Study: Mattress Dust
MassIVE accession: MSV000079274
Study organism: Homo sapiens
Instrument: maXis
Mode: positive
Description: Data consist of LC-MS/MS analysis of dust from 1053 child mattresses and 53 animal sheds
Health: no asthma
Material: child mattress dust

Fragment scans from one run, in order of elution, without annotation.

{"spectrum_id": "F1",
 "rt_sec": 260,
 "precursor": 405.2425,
 "mz_array": [233.066,284.135,403.212,403.710,405.241],
 "intensity_array": [87,43,46,72,999]}

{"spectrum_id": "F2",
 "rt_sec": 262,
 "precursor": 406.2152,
 "mz_array": [403.711],
 "intensity_array": [999]}

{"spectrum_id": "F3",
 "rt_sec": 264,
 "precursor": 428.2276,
 "mz_array": [177.106,202.106,425.222,425.720,428.228],
 "intensity_array": [63,47,76,60,999]}

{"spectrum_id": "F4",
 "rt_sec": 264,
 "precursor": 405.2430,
 "mz_array": [124.080,133.086,189.034,405.243],
 "intensity_array": [49,112,61,999]}

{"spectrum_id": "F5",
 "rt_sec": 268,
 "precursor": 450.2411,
 "mz_array": [133.086,144.073,166.088,177.109,233.069,249.121,425.222,425.723,447.230,447.733,448.245,448.724,450.240],
 "intensity_array": [119,117,44,54,64,53,66,45,54,100,69,49,999]}

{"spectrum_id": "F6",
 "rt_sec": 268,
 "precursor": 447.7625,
 "mz_array": [133.087,144.075,177.106,218.095,221.133,233.066,262.118],
 "intensity_array": [958,414,999,646,496,763,366]}

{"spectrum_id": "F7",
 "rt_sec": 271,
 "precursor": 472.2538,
 "mz_array": [133.084,177.109,447.743,469.245,469.750,470.254,470.749,472.253],
 "intensity_array": [85,51,30,46,73,40,41,999]}

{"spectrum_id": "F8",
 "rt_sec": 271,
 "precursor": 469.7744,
 "mz_array": [133.084,177.108,188.102,196.082,221.136,240.106,261.118,277.089,391.188],
 "intensity_array": [792,999,396,355,467,452,361,402,393]}

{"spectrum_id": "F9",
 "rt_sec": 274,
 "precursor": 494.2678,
 "mz_array": [133.084,144.074,166.086,177.109,233.063,240.104,491.258,491.762,494.268],
 "intensity_array": [83,29,53,55,27,27,44,41,999]}

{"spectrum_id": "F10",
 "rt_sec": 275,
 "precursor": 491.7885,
 "mz_array": [133.085,144.073,166.088,177.112,178.117,218.096,221.137],
 "intensity_array": [999,393,710,699,397,568,551]}

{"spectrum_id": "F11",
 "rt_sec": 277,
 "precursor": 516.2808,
 "mz_array": [133.086,144.074,166.090,188.102,221.132,513.276,513.772,514.266,516.280],
 "intensity_array": [65,45,24,39,24,58,45,38,999]}

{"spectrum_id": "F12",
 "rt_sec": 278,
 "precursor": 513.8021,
 "mz_array": [133.085,144.075,177.111,251.078,491.259,512.242],
 "intensity_array": [754,999,543,245,290,242]}

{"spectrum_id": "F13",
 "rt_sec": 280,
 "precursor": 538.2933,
 "mz_array": [133.085,144.075,166.088,177.107,535.282,535.786,536.281,538.294],
 "intensity_array": [51,32,35,44,45,44,29,999]}

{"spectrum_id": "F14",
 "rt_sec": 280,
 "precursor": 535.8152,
 "mz_array": [133.085,144.075,166.089,177.108,188.102,221.138,513.276],
 "intensity_array": [999,285,574,430,287,358,318]}

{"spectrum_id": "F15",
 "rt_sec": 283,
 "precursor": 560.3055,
 "mz_array": [133.085,144.075,166.086,177.107,221.135,557.800,560.306],
 "intensity_array": [43,30,30,44,25,36,999]}

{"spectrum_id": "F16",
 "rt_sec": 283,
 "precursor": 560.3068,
 "mz_array": [133.084,144.076,177.111,188.100,557.803,560.305],
 "intensity_array": [63,63,60,47,66,999]}

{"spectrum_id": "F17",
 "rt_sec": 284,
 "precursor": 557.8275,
 "mz_array": [133.085,144.075,177.111],
 "intensity_array": [999,257,542]}

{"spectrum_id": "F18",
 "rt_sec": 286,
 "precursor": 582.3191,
 "mz_array": [133.086,144.074,166.088,177.110,579.308,579.812,580.325,582.320],
 "intensity_array": [46,117,54,37,37,49,47,999]}

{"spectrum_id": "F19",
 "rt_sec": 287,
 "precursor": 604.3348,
 "mz_array": [133.085,144.075,166.086,177.109,188.098,221.142,601.326,601.823,602.328,604.333],
 "intensity_array": [56,61,31,37,34,31,27,41,39,999]}

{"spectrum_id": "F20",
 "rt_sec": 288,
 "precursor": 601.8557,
 "mz_array": [133.086,144.075,166.088,177.107,188.102,210.113],
 "intensity_array": [574,999,569,663,334,357]}

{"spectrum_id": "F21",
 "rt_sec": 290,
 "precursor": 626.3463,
 "mz_array": [133.085,144.075,166.091,177.111,623.334,623.811,626.348],
 "intensity_array": [37,39,55,50,63,41,999]}

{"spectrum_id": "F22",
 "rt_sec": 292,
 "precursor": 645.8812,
 "mz_array": [133.085,144.075,166.085,177.110,188.100,375.194],
 "intensity_array": [999,346,684,647,567,326]}

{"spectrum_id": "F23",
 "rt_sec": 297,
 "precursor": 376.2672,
 "mz_array": [91.055,107.086,111.083,121.102,125.093,149.132,167.143,239.160,257.173,258.177,259.176,376.265],
 "intensity_array": [42,70,44,41,40,171,46,43,999,206,43,37]}

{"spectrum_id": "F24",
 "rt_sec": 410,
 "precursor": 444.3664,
 "mz_array": [95.086,99.045,109.101,121.101,133.100,147.117,149.130,161.130,245.224,263.233,307.260,308.262,325.270,326.273,444.365],
 "intensity_array": [48,127,49,37,42,31,35,37,85,82,999,196,169,53,401]}

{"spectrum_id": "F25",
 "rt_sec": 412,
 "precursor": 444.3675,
 "mz_array": [95.086,99.045,109.101,119.084,121.101,123.117,133.100,147.116,149.131,153.088,161.133,175.147,245.222,246.224,263.235,307.261,308.264,323.257,325.270,326.275,444.366],
 "intensity_array": [77,131,95,47,38,40,82,73,38,41,51,55,165,39,127,999,195,46,158,58,492]}

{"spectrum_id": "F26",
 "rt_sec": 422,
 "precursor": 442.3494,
 "mz_array": [95.086,99.044,109.102,121.101,133.099,135.114,141.123,149.128,155.105,169.156,183.136,251.232,261.219,263.236,307.257,323.254,324.258,325.267,415.206,442.346],
 "intensity_array": [38,74,91,37,37,36,79,52,33,129,54,56,104,36,46,999,226,60,44,272]}

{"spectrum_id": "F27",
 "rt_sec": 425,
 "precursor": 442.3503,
 "mz_array": [99.045,107.087,135.116,153.125,154.129,155.106,197.153,251.233,261.220,323.255,324.260,325.266,442.351],
 "intensity_array": [33,50,64,139,34,33,63,40,32,999,302,59,248]}

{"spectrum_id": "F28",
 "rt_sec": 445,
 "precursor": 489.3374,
 "mz_array": [426.124,428.138,489.336],
 "intensity_array": [43,48,999]}

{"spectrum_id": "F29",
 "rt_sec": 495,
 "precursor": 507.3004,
 "mz_array": [125.001,144.074,184.071,227.171,247.205,381.101,407.204,451.232,452.234,495.251,504.792,507.298],
 "intensity_array": [59,55,82,118,60,52,59,108,50,69,80,999]}

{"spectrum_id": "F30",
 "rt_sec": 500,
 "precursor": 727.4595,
 "mz_array": [641.333,727.457],
 "intensity_array": [31,999]}

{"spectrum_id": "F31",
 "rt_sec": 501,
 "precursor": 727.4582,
 "mz_array": [247.203,727.459],
 "intensity_array": [21,999]}

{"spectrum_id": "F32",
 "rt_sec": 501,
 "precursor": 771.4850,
 "mz_array": [768.478,771.487],
 "intensity_array": [29,999]}

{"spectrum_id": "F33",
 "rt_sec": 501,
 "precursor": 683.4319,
 "mz_array": [247.205,683.433],
 "intensity_array": [17,999]}

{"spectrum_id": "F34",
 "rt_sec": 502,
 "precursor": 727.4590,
 "mz_array": [727.459],
 "intensity_array": [999]}

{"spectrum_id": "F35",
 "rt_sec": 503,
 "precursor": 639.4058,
 "mz_array": [639.407],
 "intensity_array": [999]}

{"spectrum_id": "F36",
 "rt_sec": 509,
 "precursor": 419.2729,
 "mz_array": [171.059,293.133,297.274,298.278,299.281,333.168,416.371,417.367,419.274],
 "intensity_array": [31,50,104,87,29,23,29,27,999]}

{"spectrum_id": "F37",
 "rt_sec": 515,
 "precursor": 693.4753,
 "mz_array": [177.109,693.476],
 "intensity_array": [13,999]}

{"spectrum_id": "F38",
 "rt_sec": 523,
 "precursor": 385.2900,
 "mz_array": [297.276,298.279,324.322,327.286,385.290],
 "intensity_array": [999,195,122,41,625]}

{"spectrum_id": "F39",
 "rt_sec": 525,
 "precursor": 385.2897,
 "mz_array": [297.215,297.275,298.278,299.280,324.321,325.331,385.290],
 "intensity_array": [7,197,46,11,38,8,999]}

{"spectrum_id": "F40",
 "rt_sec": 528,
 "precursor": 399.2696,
 "mz_array": [283.260,297.281,309.277,341.263,399.270],
 "intensity_array": [66,49,94,106,999]}

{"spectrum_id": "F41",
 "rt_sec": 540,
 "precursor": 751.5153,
 "mz_array": [751.518],
 "intensity_array": [999]}

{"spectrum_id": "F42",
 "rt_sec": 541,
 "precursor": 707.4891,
 "mz_array": [707.491],
 "intensity_array": [999]}

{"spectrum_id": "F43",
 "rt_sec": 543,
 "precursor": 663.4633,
 "mz_array": [663.464],
 "intensity_array": [999]}

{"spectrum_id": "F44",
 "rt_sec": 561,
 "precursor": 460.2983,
 "mz_array": [177.110,333.188,437.241,460.298],
 "intensity_array": [332,353,285,999]}

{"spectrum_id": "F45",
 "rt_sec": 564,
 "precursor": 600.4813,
 "mz_array": [215.125,216.129,311.291,312.294,313.300,600.482],
 "intensity_array": [958,138,999,412,54,307]}

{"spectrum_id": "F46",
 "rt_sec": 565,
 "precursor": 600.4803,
 "mz_array": [215.126,216.126,311.292,312.296,313.296,598.452,600.481],
 "intensity_array": [896,146,999,216,48,32,274]}

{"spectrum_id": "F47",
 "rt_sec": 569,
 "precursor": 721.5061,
 "mz_array": [721.507],
 "intensity_array": [999]}

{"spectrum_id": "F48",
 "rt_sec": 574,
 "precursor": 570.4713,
 "mz_array": [133.086,215.126,216.130,311.292,312.297,368.351,568.456,570.471],
 "intensity_array": [30,827,152,999,246,60,30,294]}

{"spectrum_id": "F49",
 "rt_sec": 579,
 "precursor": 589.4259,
 "mz_array": [589.425],
 "intensity_array": [999]}

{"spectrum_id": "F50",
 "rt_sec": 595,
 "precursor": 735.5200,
 "mz_array": [735.518,735.967],
 "intensity_array": [999,43]}

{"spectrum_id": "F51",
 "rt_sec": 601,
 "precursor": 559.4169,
 "mz_array": [557.362,559.417],
 "intensity_array": [22,999]}
